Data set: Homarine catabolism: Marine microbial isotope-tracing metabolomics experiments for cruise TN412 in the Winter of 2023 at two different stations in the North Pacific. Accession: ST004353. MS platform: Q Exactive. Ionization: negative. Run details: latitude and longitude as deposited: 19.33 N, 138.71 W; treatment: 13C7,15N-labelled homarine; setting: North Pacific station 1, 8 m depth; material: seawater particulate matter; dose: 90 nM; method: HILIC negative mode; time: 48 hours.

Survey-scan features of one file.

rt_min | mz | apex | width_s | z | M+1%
24.83 | 684.108 | 5.4e5 | 22 | - | -
24.83 | 183.983 | 5.0e5 | 12 | - | -
24.83 | 694.807 | 4.8e5 | 22 | - | -
24.83 | 745.437 | 2.8e5 | 5 | - | -
24.83 | 102.019 | 2.4e5 | 11 | - | -
24.83 | 112.003 | 2.4e5 | 11 | - | -
24.83 | 795.414 | 2.2e5 | 12 | - | -
24.85 | 802.740 | 1.9e6 | 20 | - | -
24.85 | 686.778 | 9.2e5 | 20 | - | -
24.85 | 772.245 | 8.6e5 | 21 | - | -
24.85 | 719.430 | 6.0e5 | 12 | - | -
24.85 | 855.726 | 4.9e5 | 15 | - | -
24.85 | 313.918 | 3.5e5 | 9 | - | -
24.85 | 102.989 | 3.2e5 | 8 | - | -
24.85 | 614.303 | 3.1e5 | 6 | - | -
24.86 | 442.865 | 8.0e5 | 29 | - | -
24.86 | 661.452 | 6.0e5 | 5 | - | -
24.86 | 349.883 | 3.8e5 | 8 | - | -
24.88 | 84.990 | 7.8e5 | 33 | - | -
24.88 | 822.753 | 4.2e5 | 20 | - | -
24.88 | 93.033 | 3.9e5 | 8 | - | -
24.89 | 62.996 | 4.6e6 | 6 | - | -
24.89 | 65.013 | 1.7e6 | 18 | - | -
24.89 | 105.045 | 6.3e5 | 53 | - | -
24.91 | 107.024 | 1.4e6 | 7 | - | -
24.91 | 82.029 | 1.4e6 | 60 | - | -
24.91 | 114.019 | 5.7e5 | 14 | - | -
24.92 | 68.013 | 5.2e6 | 42 | - | -
24.92 | 106.040 | 4.2e6 | 6 | - | -
24.92 | 122.035 | 1.9e6 | 19 | - | -
24.92 | 98.024 | 1.9e6 | 16 | - | -
24.92 | 86.024 | 1.6e6 | 18 | - | -
24.92 | 92.024 | 1.5e6 | 30 | - | -
24.92 | 95.024 | 1.4e6 | 52 | - | -
24.92 | 125.035 | 1.3e6 | 8 | - | -
24.92 | 66.009 | 1.1e6 | 10 | - | -
24.92 | 96.008 | 1.0e6 | 7 | - | -
24.92 | 111.019 | 1.0e6 | 25 | - | -
24.92 | 99.019 | 1.0e6 | 15 | - | -
24.92 | 110.024 | 3.8e5 | 13 | - | -
24.92 | 399.871 | 3.1e5 | 5 | - | -
24.92 | 97.003 | 2.6e5 | 5 | - | -
24.92 | 135.019 | 2.5e5 | 12 | - | -
24.94 | 72.992 | 4.8e5 | 15 | - | -
24.94 | 129.030 | 2.6e5 | 10 | - | -
24.95 | 75.008 | 1.0e6 | 56 | - | -
24.95 | 69.008 | 7.9e5 | 14 | - | -
24.95 | 85.003 | 7.1e5 | 10 | - | -
24.95 | 93.008 | 5.5e5 | 15 | - | -
24.95 | 84.008 | 5.0e5 | 35 | - | -
24.95 | 76.003 | 4.8e5 | 17 | - | -
24.95 | 100.003 | 2.8e5 | 13 | - | -
24.95 | 73.028 | 2.8e5 | 9 | - | -
24.95 | 112.039 | 2.6e5 | 10 | - | -
